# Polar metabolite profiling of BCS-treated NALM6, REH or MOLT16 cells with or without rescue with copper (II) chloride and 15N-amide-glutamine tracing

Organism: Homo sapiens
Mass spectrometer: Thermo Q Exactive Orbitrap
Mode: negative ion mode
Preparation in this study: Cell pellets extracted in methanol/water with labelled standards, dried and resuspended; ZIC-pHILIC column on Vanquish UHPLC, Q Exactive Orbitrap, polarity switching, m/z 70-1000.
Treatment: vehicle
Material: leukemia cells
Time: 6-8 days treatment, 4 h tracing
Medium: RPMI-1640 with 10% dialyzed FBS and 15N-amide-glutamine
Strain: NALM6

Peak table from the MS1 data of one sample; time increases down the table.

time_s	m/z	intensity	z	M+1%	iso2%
710	443.027	1.6e5	-	-	-
710	397.044	1.6e5	-	-	-
710	73.030	1.3e5	-	-	-
711	285.026	2.1e5	-	-	-
711	242.032	5.9e5	1	7	-
711	673.071	2.7e5	1	31	-
711	419.069	1.9e5	-	-	-
711	197.978	1.6e5	-	-	-
711	323.061	1.3e5	-	-	-
713	75.009	7.6e5	-	-	-
713	211.035	6.6e5	-	-	-
713	99.009	6.4e5	-	-	-
713	209.023	1.6e5	-	-	-
713	306.001	1.3e5	-	-	-
713	439.022	1.3e5	-	-	-
714	133.016	1.8e6	-	-	-
714	617.153	4.1e5	1	25	-
714	377.013	2.9e5	1	16	-
714	165.035	2.8e5	-	-	-
714	418.960	2.7e5	1	21	-
714	115.078	2.3e5	-	-	-
715	306.016	1.7e6	-	-	-
715	304.996	1.1e6	-	-	-
715	263.022	4.3e5	1	5	-
715	322.972	4.1e5	-	-	-
715	340.983	3.4e5	1	14	-
716	336.058	7.1e5	1	18	-
716	165.050	3.1e5	-	-	-
716	591.067	3.0e5	1	18	-
716	304.000	2.9e5	-	-	-
716	305.063	2.9e5	-	-	-
716	277.018	2.7e5	-	-	-
716	588.076	2.5e5	1	29	21
716	112.990	1.9e5	-	-	-
716	338.967	1.6e5	-	-	-
716	308.073	1.5e5	-	-	-
716	262.026	1.4e5	-	-	-
717	321.008	5.5e5	1	15	18
717	88.991	4.2e5	-	-	-
717	132.997	3.7e5	-	-	-
717	235.028	3.6e5	-	-	-
717	103.004	3.4e5	-	-	-
717	201.053	3.2e5	-	-	-
717	78.959	3.0e5	-	-	-
717	245.012	2.6e5	-	-	-
717	204.981	2.3e5	-	-	-
717	165.036	2.1e5	-	-	-
717	292.068	2.0e5	-	-	-
717	161.028	1.9e5	-	-	-
717	322.983	1.4e5	-	-	-
717	299.917	1.3e5	1	12	-
717	322.023	1.2e5	-	-	-
718	290.948	2.9e5	1	9	-
719	298.917	1.4e6	-	-	-
719	148.956	1.3e6	-	-	-
719	364.053	9.5e5	1	21	-
719	166.976	7.0e5	-	-	-
719	273.007	5.9e5	-	-	-
719	259.985	4.2e5	-	-	-
719	233.012	2.9e5	-	-	-
719	259.978	2.9e5	-	-	-
719	219.176	2.6e5	-	-	-
719	396.971	2.4e5	-	-	-
719	289.002	2.2e5	-	-	-
719	202.943	2.0e5	-	-	-
719	186.966	1.9e5	-	-	-
719	510.957	1.9e5	-	-	-
719	276.988	1.8e5	-	-	-
719	272.010	1.6e5	-	-	-
719	269.015	1.6e5	-	-	-
719	432.986	1.5e5	-	-	-
720	176.029	1.3e6	-	-	-
720	128.970	4.8e5	-	-	-
720	91.022	4.7e5	-	-	-
720	138.987	4.0e5	-	-	-
720	110.972	4.0e5	-	-	-
720	304.012	2.1e5	-	-	-
720	287.954	1.9e5	-	-	-
720	221.940	1.8e5	-	-	-
720	320.991	1.6e5	-	-	-
720	197.978	1.5e5	-	-	-
720	83.025	1.4e5	-	-	-
720	300.914	1.3e5	-	-	-
720	154.949	1.3e5	-	-	-
720	452.083	1.2e5	-	-	-
721	307.990	2.1e5	-	-	-
721	270.940	1.8e5	-	-	-
722	265.021	1.2e6	-	-	-
722	364.991	6.8e5	1	15	-
722	393.049	3.4e5	-	-	-
722	350.976	2.4e5	-	-	-
722	209.977	2.3e5	-	-	-
722	215.057	2.0e5	-	-	-
722	113.026	1.9e5	-	-	-
722	380.544	1.8e5	-	-	-
722	319.985	1.8e5	-	-	-
722	259.008	1.4e5	-	-	-
722	222.937	1.3e5	-	-	-
722	291.017	1.2e5	-	-	-
723	278.016	6.3e5	1	11	-
